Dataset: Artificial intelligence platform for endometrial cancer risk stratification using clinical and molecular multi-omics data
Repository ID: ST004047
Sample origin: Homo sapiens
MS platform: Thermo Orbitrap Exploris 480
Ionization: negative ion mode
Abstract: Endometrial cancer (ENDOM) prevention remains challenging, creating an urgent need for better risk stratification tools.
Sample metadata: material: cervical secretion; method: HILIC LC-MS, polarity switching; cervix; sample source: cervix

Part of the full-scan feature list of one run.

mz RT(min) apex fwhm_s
116.931 0.08 2.2e5 7
101.061 0.14 9.0e5 16
132.923 0.15 7.2e5 4
80.917 0.16 1.6e6 6
116.934 0.16 1.9e5 8
112.999 0.17 5.7e5 5
132.923 0.21 6.8e5 6
128.035 0.24 1.3e6 5
112.015 0.24 9.5e5 7
87.009 0.24 7.9e5 15
112.999 0.25 5.5e5 5
116.934 0.25 1.9e5 9
102.020 0.27 9.2e5 11
80.917 0.28 1.8e6 11
75.009 0.28 1.5e6 18
116.934 0.29 2.2e5 4
76.970 0.31 2.2e6 5
112.015 0.32 9.4e5 5
114.934 0.34 1.4e6 10
85.004 0.34 1.1e6 5
132.923 0.34 7.4e5 5
530.896 0.35 2.3e6 3
279.918 0.35 2.2e6 3
243.042 0.35 1.6e6 3
166.016 0.35 1.6e6 4
218.047 0.35 1.4e6 3
664.064 0.35 1.1e6 3
74.007 0.35 9.0e5 3
168.031 0.35 7.7e5 3
112.999 0.35 6.9e5 5
216.032 0.35 6.4e5 3
217.098 0.35 5.8e5 3
246.905 0.36 2.4e6 3
190.885 0.36 1.9e6 3
110.000 0.36 1.9e6 3
312.245 0.36 1.8e6 3
248.973 0.36 1.8e6 2
239.067 0.36 1.8e6 2
159.031 0.36 1.3e6 3
315.280 0.36 1.2e6 3
340.275 0.37 2.0e6 3
158.036 0.37 1.9e6 3
493.372 0.38 2.8e6 3
505.336 0.39 2.4e6 3
323.154 0.42 2.8e6 5
160.912 0.42 2.0e6 5
226.736 0.44 1.8e6 8
283.110 0.46 2.2e6 3
168.952 0.46 1.7e6 3
241.054 0.46 1.7e6 3
119.025 0.46 1.3e6 5
122.036 0.47 2.5e6 3
557.336 0.47 2.4e6 5
352.076 0.47 2.0e6 3
95.025 0.47 1.5e6 6
471.115 0.48 2.7e6 3
245.067 0.48 2.5e6 3
422.229 0.49 2.2e6 5
113.000 0.49 1.6e6 4
265.139 0.49 1.2e6 5
227.921 0.50 2.7e6 2
371.190 0.50 2.6e6 3
148.907 0.50 2.6e6 3
393.703 0.50 2.5e6 3
345.222 0.50 2.5e6 3
645.388 0.50 2.3e6 4
299.132 0.50 2.1e6 3
169.018 0.50 2.1e6 3
355.285 0.50 1.8e6 3
411.184 0.50 1.5e6 4
446.376 0.50 1.5e6 3
247.809 0.50 1.2e6 3
355.158 0.50 1.2e6 7
142.051 0.50 1.1e6 3
125.900 0.52 2.7e6 3
215.002 0.52 2.6e6 15
283.264 0.52 2.6e6 3
247.137 0.52 2.5e6 3
327.254 0.52 2.4e6 2
84.951 0.52 2.4e6 4
89.024 0.52 2.1e6 4
407.295 0.52 1.7e6 3
280.061 0.52 1.7e6 3
346.213 0.52 1.6e6 3
332.174 0.52 1.5e6 3
141.017 0.52 1.3e6 4
323.189 0.52 9.4e5 4
313.148 0.53 2.9e6 3
524.167 0.53 2.8e6 3
176.924 0.53 2.7e6 2
209.990 0.53 2.6e6 2
280.264 0.53 2.0e6 3
218.997 0.53 2.0e6 3
227.997 0.53 1.2e6 3
231.051 0.53 1.2e6 2
219.133 0.53 1.2e6 2
472.346 0.54 2.6e6 2
506.193 0.54 2.5e6 2
116.025 0.54 1.4e6 3
396.146 0.54 1.2e6 3
181.052 0.54 9.4e5 3
130.041 0.54 8.7e5 3
638.510 0.54 6.5e5 3
115.921 0.55 2.4e6 16
249.007 0.55 2.0e6 4
410.162 0.55 1.4e6 4
498.178 0.55 1.1e6 3
234.117 0.56 2.4e6 3
163.026 0.56 2.0e6 3
128.942 0.56 2.0e6 3
655.489 0.56 1.8e6 3
307.028 0.56 1.8e6 3
134.895 0.56 1.6e6 5
101.024 0.56 1.6e6 6
657.505 0.56 1.5e6 3
134.036 0.56 1.3e6 5
162.940 0.56 1.2e6 5
118.041 0.56 1.2e6 5
404.284 0.56 8.2e5 3
422.251 0.56 7.4e5 3
298.247 0.56 7.1e5 5
791.627 0.56 6.1e5 3
136.892 0.56 5.7e5 4
225.009 0.57 2.8e6 2
170.028 0.57 1.6e6 3
249.153 0.57 1.5e6 4
512.371 0.57 8.7e5 6
208.908 0.57 4.2e5 3
793.642 0.58 2.8e6 3
809.637 0.58 2.5e6 5
250.075 0.58 2.0e6 3
204.981 0.58 1.9e6 3
145.052 0.58 1.5e6 4
419.240 0.58 1.2e6 3
673.500 0.58 1.0e6 3
172.052 0.58 8.1e5 3
111.020 0.58 7.1e5 4
792.629 0.58 5.4e5 3
201.011 0.59 2.2e6 2
823.616 0.59 2.1e6 4
93.035 0.59 1.6e6 3
233.013 0.59 1.5e6 7
668.484 0.59 1.2e6 5
146.025 0.59 1.2e6 3
138.020 0.59 1.1e6 5
354.265 0.59 1.0e6 5
360.221 0.59 7.8e5 3
779.626 0.59 7.6e5 3
463.354 0.59 7.3e5 3
297.263 0.59 6.9e5 3
144.045 0.59 6.4e5 3
425.211 0.59 3.6e5 3
401.187 0.60 2.7e6 3
121.029 0.60 2.1e6 4
144.955 0.60 2.0e6 3
685.482 0.60 1.9e6 4
137.011 0.60 1.9e6 3
670.499 0.60 1.6e6 5
415.216 0.60 1.5e6 5
215.050 0.60 1.4e6 3
654.505 0.60 1.4e6 5
807.621 0.60 1.4e6 3
656.521 0.60 8.3e5 3
236.060 0.60 7.3e5 4
195.139 0.60 6.4e5 5
279.252 0.60 6.0e5 3
447.360 0.60 5.8e5 5
121.041 0.60 3.9e5 5
393.374 0.62 2.2e6 3
95.952 0.62 2.1e6 6
320.190 0.62 1.9e6 4
684.479 0.62 1.6e6 4
389.343 0.62 1.5e6 3
381.374 0.62 1.3e6 3
226.181 0.62 1.3e6 3
433.381 0.62 9.8e5 5
379.358 0.62 8.9e5 3
389.230 0.62 8.3e5 3
223.073 0.62 4.7e5 3
325.165 0.62 4.5e5 5
130.944 0.62 4.1e5 4
353.343 0.63 2.8e6 3
171.139 0.63 2.7e6 3
127.948 0.63 2.6e6 4
528.366 0.63 2.5e6 4
274.112 0.63 2.5e6 3
391.359 0.63 2.1e6 3
449.375 0.63 1.9e6 5
387.326 0.63 1.9e6 3
437.364 0.63 1.7e6 3
871.547 0.63 1.6e6 3
825.631 0.63 1.6e6 3
182.046 0.63 1.5e6 4
184.134 0.63 1.0e6 3
198.114 0.63 9.0e5 3
429.194 0.63 8.9e5 6
99.926 0.63 7.7e5 6
98.025 0.63 6.8e5 5
351.327 0.64 2.7e6 2
326.234 0.64 2.7e6 3
294.619 0.64 2.6e6 3
299.027 0.64 1.9e6 3
293.232 0.64 1.3e6 3
106.041 0.64 1.3e6 2
73.030 0.64 1.2e6 3
280.265 0.64 1.0e6 3
319.203 0.64 1.0e6 3
702.491 0.64 9.5e5 3
267.114 0.65 2.9e6 5
325.311 0.65 2.3e6 2
489.213 0.65 2.1e6 2
847.547 0.65 1.9e6 3
199.170 0.65 1.6e6 2
141.017 0.65 1.2e6 5
290.213 0.66 1.7e6 7
210.064 0.68 2.8e6 3
96.960 0.68 2.6e6 21
151.983 0.68 2.3e6 5
474.263 0.68 1.7e6 13
789.510 0.69 2.4e6 7
138.971 0.69 1.5e6 13
134.047 0.69 1.3e6 4
476.278 0.70 1.6e6 8
353.209 0.72 2.2e6 4
338.198 0.74 2.5e6 5
158.952 0.74 2.2e6 4
190.885 0.74 1.9e6 73
321.244 0.75 2.9e6 7
178.844 0.75 2.8e6 3
323.222 0.75 2.4e6 2
765.508 0.75 2.4e6 7
184.134 0.75 1.3e6 5
106.981 0.75 1.3e6 4
315.042 0.76 2.7e6 98
329.234 0.76 1.9e6 5
424.171 0.76 1.6e6 3
309.218 0.76 1.5e6 4
405.144 0.77 3.0e6 3
421.332 0.77 2.9e6 2
172.098 0.77 2.9e6 2
549.453 0.77 2.7e6 2
298.238 0.77 2.3e6 2
356.208 0.77 2.3e6 3
326.233 0.77 1.9e6 7
431.317 0.77 1.8e6 3
309.206 0.77 1.7e6 5
347.261 0.77 1.7e6 7
212.129 0.77 1.4e6 5
201.113 0.77 1.3e6 5
156.103 0.77 1.2e6 5
720.497 0.78 2.9e6 3
498.343 0.78 2.9e6 3
892.607 0.78 2.8e6 2
716.524 0.78 2.6e6 2
814.562 0.78 2.2e6 3
828.613 0.78 2.1e6 2
754.575 0.78 1.8e6 2
778.573 0.78 1.5e6 2
780.517 0.78 1.2e6 2
481.365 0.78 1.1e6 5
786.530 0.79 2.1e6 3
874.580 0.79 1.6e6 2
697.481 0.79 1.6e6 3
909.550 0.79 1.4e6 3
167.119 0.79 1.3e6 3
857.518 0.80 1.6e6 3
374.245 0.80 1.5e6 9
285.271 0.80 1.0e6 8
255.219 0.80 8.3e5 7
721.482 0.80 5.0e5 3
76.970 0.81 2.0e6 17
119.017 0.81 1.8e6 21
80.919 0.81 1.3e6 3
186.016 0.81 8.5e5 9
255.215 0.81 8.0e5 8
154.947 0.81 7.7e5 19
304.236 0.81 6.8e5 5
80.914 0.81 6.8e5 5
189.034 0.81 4.2e5 4
155.002 0.81 4.0e5 23
100.004 0.83 1.7e6 11
172.958 0.83 1.5e6 18
311.296 0.83 8.5e5 11
277.166 0.83 7.9e5 8
78.916 0.83 7.0e5 6
281.240 0.83 5.0e5 10
417.241 0.83 3.1e5 5
120.975 0.83 2.9e5 3
817.502 0.83 2.8e5 7
363.252 0.84 3.8e5 9
374.292 0.84 3.3e5 4
196.994 0.85 5.8e5 21
180.842 0.85 5.6e5 7
533.456 0.85 4.2e5 6
222.992 0.85 3.3e5 4
365.268 0.86 1.8e6 9
246.075 0.86 1.2e6 5
361.236 0.86 5.5e5 11
231.027 0.86 5.2e5 9
367.159 0.86 5.1e5 3
143.071 0.86 4.9e5 8
112.955 0.86 4.7e5 10
351.220 0.86 4.1e5 12
301.217 0.86 3.9e5 5
236.023 0.86 3.3e5 11
286.185 0.86 2.9e5 3
223.110 0.87 8.0e5 5
136.943 0.87 7.6e5 8
242.221 0.87 7.2e5 7
97.041 0.87 5.1e5 18
298.247 0.87 4.8e5 8
281.174 0.87 4.7e5 9
156.981 0.87 4.5e5 54
320.231 0.87 4.5e5 5
334.726 0.87 3.0e5 5
339.327 0.87 2.8e5 5
120.020 0.87 2.8e5 37
196.017 0.87 2.1e5 7
210.008 0.88 2.0e6 10
88.004 0.88 5.6e5 24
795.517 0.88 4.9e5 6
765.509 0.88 4.6e5 11
797.533 0.88 4.5e5 5
146.025 0.88 4.5e5 56
131.060 0.88 4.4e5 7
95.976 0.88 3.3e5 8
300.263 0.88 3.1e5 7
465.304 0.88 2.5e5 5
257.212 0.88 2.5e5 9
260.035 0.88 2.3e5 3
360.196 0.89 1.2e6 6
71.014 0.89 1.1e6 6
200.002 0.89 4.9e5 11
789.508 0.89 4.7e5 8
275.061 0.89 4.2e5 8
172.142 0.89 3.3e5 7
236.078 0.89 3.3e5 4
223.028 0.89 3.1e5 28
298.156 0.89 2.9e5 21
321.244 0.89 2.4e5 6
158.127 0.90 8.3e5 8
274.068 0.90 7.5e5 9
188.111 0.90 6.9e5 7
211.059 0.90 6.9e5 8
106.041 0.90 6.5e5 7
239.127 0.90 6.2e5 8
284.223 0.90 5.6e5 6
99.020 0.90 4.8e5 19
793.501 0.90 3.9e5 4
773.533 0.91 2.5e6 5
484.365 0.91 1.8e6 5
745.502 0.91 1.8e6 5
807.517 0.91 9.6e5 4
783.518 0.91 8.5e5 6
377.246 0.91 6.9e5 5
117.019 0.91 6.6e5 11
153.982 0.91 5.5e5 11
759.517 0.91 5.4e5 5
319.170 0.91 5.0e5 6
212.003 0.91 4.5e5 19
286.145 0.91 4.4e5 3
198.992 0.91 4.1e5 8
316.045 0.91 3.9e5 52
296.231 0.91 3.5e5 7
141.924 0.91 3.4e5 5
208.061 0.91 3.3e5 3
85.066 0.91 2.9e5 3
285.207 0.91 2.8e5 7
71.050 0.91 2.4e5 9
177.034 0.92 1.9e6 13
356.263 0.92 7.2e5 4
452.282 0.92 5.7e5 6
164.072 0.92 4.9e5 9
222.080 0.92 3.7e5 7
785.531 0.92 3.0e5 3
120.045 0.92 2.9e5 6
432.320 0.92 2.5e5 6
761.533 0.94 7.4e5 6
482.349 0.94 6.6e5 8
424.250 0.94 6.2e5 4
386.255 0.94 5.9e5 7
152.019 0.94 4.8e5 11
213.012 0.94 4.5e5 11
475.379 0.94 4.1e5 11
364.227 0.94 3.7e5 6
453.231 0.94 3.0e5 3
122.025 0.94 2.9e5 33
309.171 0.95 2.8e6 5
185.118 0.95 1.5e6 7
221.155 0.95 1.3e6 5
190.029 0.95 1.2e6 11
112.988 0.95 9.5e5 28
279.614 0.95 8.4e5 4
279.197 0.95 7.4e5 7
219.066 0.95 6.8e5 5
318.095 0.95 6.7e5 7
276.091 0.95 6.4e5 7
425.200 0.95 5.6e5 7
218.049 0.95 5.4e5 13
362.121 0.95 4.9e5 7
